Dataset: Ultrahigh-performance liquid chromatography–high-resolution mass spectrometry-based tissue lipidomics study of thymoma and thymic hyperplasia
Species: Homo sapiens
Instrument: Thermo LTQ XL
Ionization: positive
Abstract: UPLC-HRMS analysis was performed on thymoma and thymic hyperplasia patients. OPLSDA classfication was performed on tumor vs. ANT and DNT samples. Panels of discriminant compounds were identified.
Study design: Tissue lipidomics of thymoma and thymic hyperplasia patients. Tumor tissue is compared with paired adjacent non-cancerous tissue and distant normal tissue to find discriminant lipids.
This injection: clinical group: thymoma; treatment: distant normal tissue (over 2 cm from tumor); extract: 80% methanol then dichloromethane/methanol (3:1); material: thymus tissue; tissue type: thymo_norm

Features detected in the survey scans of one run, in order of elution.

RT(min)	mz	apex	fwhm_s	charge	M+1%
8.85	825.558	1.9e4	23	1	47
8.85	735.548	1.8e4	9	-	-
8.85	663.452	1.4e4	18	-	-
8.85	785.644	1.1e4	8	-	-
8.85	792.585	1.1e4	4	-	-
8.85	787.892	1.1e4	9	-	-
8.86	198.244	5.6e4	7	-	-
8.86	760.672	2.1e4	9	-	-
8.86	692.522	1.9e4	16	-	-
8.86	241.578	1.6e4	18	-	-
8.86	843.582	1.4e4	21	-	-
8.86	315.529	1.3e4	9	-	-
8.86	250.956	1.1e4	8	-	-
8.88	745.622	4.9e4	14	-	-
8.88	760.528	3.9e4	17	-	-
8.88	728.605	3.8e4	10	-	-
8.88	810.672	3.0e4	16	-	-
8.88	810.519	2.1e4	14	-	-
8.88	810.720	1.4e4	11	-	-
8.88	787.850	1.3e4	5	-	-
8.88	659.543	1.1e4	9	-	-
8.89	810.658	4.2e4	27	-	-
8.89	214.090	1.0e4	11	-	-
8.91	114.066	1.3e4	17	-	-
8.92	760.543	3.0e4	15	-	-
8.92	761.526	1.8e4	18	-	-
8.92	658.540	1.7e4	13	-	-
8.92	790.546	1.4e4	7	-	-
8.92	734.526	1.1e4	13	-	-
8.92	122.096	9.6e3	10	-	-
8.92	283.548	9.6e3	19	-	-
8.94	811.645	2.3e4	17	-	-
8.94	761.631	2.3e4	8	-	-
8.94	769.495	2.0e4	15	-	-
8.94	721.548	2.0e4	13	-	-
8.94	729.608	1.7e4	18	-	-
8.94	783.610	1.4e4	19	-	-
8.94	635.544	1.4e4	24	-	-
8.94	802.574	1.0e4	13	-	-
8.94	1170.941	1.0e4	7	-	-
8.94	786.875	9.4e3	5	-	-
8.95	769.585	6.1e4	19	1	39
8.95	769.595	4.3e4	18	-	-
8.95	758.606	2.8e4	15	-	-
8.95	825.617	1.7e4	23	-	-
8.95	848.555	1.1e4	17	1	85
8.95	198.160	1.1e4	26	-	-
8.97	769.607	2.8e4	18	-	-
8.97	761.550	2.2e4	14	-	-
8.97	577.484	2.1e4	6	-	-
8.97	628.505	1.7e4	17	-	-
8.97	884.522	1.3e4	17	-	-
8.97	820.582	1.2e4	35	-	-
8.97	769.658	1.1e4	9	-	-
8.97	743.543	1.1e4	26	-	-
8.97	198.322	1.0e4	31	-	-
8.98	720.545	9.5e4	16	-	-
8.98	627.503	2.5e4	11	-	-
8.98	852.503	1.5e4	16	-	-
8.98	200.119	1.4e4	12	-	-
8.98	192.392	1.4e4	14	-	-
8.98	170.680	1.3e4	8	-	-
8.99	192.141	2.8e4	13	-	-
8.99	429.468	1.9e4	4	-	-
8.99	888.645	1.7e4	30	1	65
8.99	791.537	1.6e4	17	-	-
8.99	856.527	1.4e4	12	-	-
8.99	796.591	1.4e4	4	-	-
8.99	759.610	1.2e4	11	-	-
9.01	882.605	9.5e4	12	1	54
9.01	810.645	5.3e4	12	-	-
9.01	761.559	2.7e4	12	-	-
9.01	786.449	1.8e4	27	-	-
9.01	629.526	9.5e3	7	-	-
9.02	768.521	9.7e4	11	1	43
9.02	198.242	4.5e4	14	-	-
9.02	768.666	2.2e4	12	-	-
9.02	768.470	1.9e4	9	-	-
9.02	768.716	1.7e4	5	-	-
9.02	768.403	1.6e4	7	-	-
9.04	798.625	4.9e4	13	-	-
9.04	811.575	2.2e4	14	-	-
9.04	747.563	1.6e4	11	-	-
9.04	280.264	1.0e4	15	-	-
9.05	790.533	3.3e4	12	-	-
9.05	200.113	3.1e4	8	-	-
9.05	760.645	2.3e4	9	-	-
9.05	776.606	2.1e4	10	-	-
9.05	628.517	2.1e4	13	-	-
9.05	778.575	2.0e4	9	-	-
9.05	768.455	1.6e4	12	-	-
9.05	884.611	1.4e4	17	-	-
9.05	732.554	1.3e4	21	-	-
9.05	760.490	1.3e4	12	-	-
9.05	787.475	1.2e4	13	3	80
9.05	603.519	9.9e3	9	-	-
9.07	768.602	5.4e4	12	-	-
9.07	768.626	4.5e4	4	1	50
9.07	787.677	3.8e4	6	-	-
9.07	768.481	3.0e4	16	-	-
